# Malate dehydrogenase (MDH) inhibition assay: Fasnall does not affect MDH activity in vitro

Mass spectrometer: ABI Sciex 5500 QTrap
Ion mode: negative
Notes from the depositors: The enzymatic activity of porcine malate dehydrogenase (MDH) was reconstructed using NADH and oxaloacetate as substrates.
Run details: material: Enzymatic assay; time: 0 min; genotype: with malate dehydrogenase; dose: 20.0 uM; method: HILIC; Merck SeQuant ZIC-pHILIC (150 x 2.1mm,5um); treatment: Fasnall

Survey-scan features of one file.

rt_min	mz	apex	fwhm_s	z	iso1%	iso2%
0.93	93.035	2.8e2	2	-	-	-
1.30	93.035	1.4e2	4	-	-	-
1.52	93.035	1.7e2	3	-	-	-
1.92	93.035	1.7e2	5	-	-	-
2.16	93.035	1.4e2	4	-	-	-
2.34	78.960	8.7e1	46	-	-	-
2.40	87.009	3.4e2	4	-	-	-
2.48	93.035	1.4e2	4	-	-	-
2.63	93.035	2.1e2	7	-	-	-
2.64	88.052	8.8e4	4	-	-	-
2.67	73.030	2.1e5	6	-	-	-
2.99	78.960	2.2e2	3	-	-	-
3.15	87.009	9.5e2	4	-	-	-
3.41	78.960	8.7e1	9	-	-	-
3.47	59.014	4.4e5	120	-	-	-
3.62	78.960	8.7e1	4	-	-	-
3.64	147.045	3.1e2	6	-	-	-
3.80	87.009	1.7e2	3	-	-	-
3.84	147.045	4.2e2	9	-	-	-
3.97	78.960	1.8e2	4	-	-	-
4.00	78.960	6.1e1	6	-	-	-
4.11	78.960	1.7e2	4	-	-	-
4.14	147.045	5.2e2	5	-	-	-
4.15	78.960	1.7e2	6	-	-	-
4.21	87.009	1.7e2	4	-	-	-
4.93	78.960	2.4e2	5	-	-	-
4.94	408.011	1.3e2	8	-	-	-
5.07	78.960	2.4e2	6	-	-	-
5.12	88.040	9.2e3	104	-	-	-
5.23	120.012	2.8e4	5	-	-	-
5.24	272.900	4.4e2	3	-	-	-
5.48	78.960	3.0e2	4	-	-	-
5.51	78.960	3.1e2	7	-	-	-
5.51	78.960	9.4e1	5	-	-	-
5.74	78.960	4.3e2	3	-	-	-
5.94	78.960	1.3e3	4	-	-	-
5.97	78.960	1.8e3	5	-	-	-
5.99	78.960	1.5e3	5	-	-	-
5.99	408.011	4.4e2	6	-	-	-
6.00	78.960	1.7e3	11	-	-	-
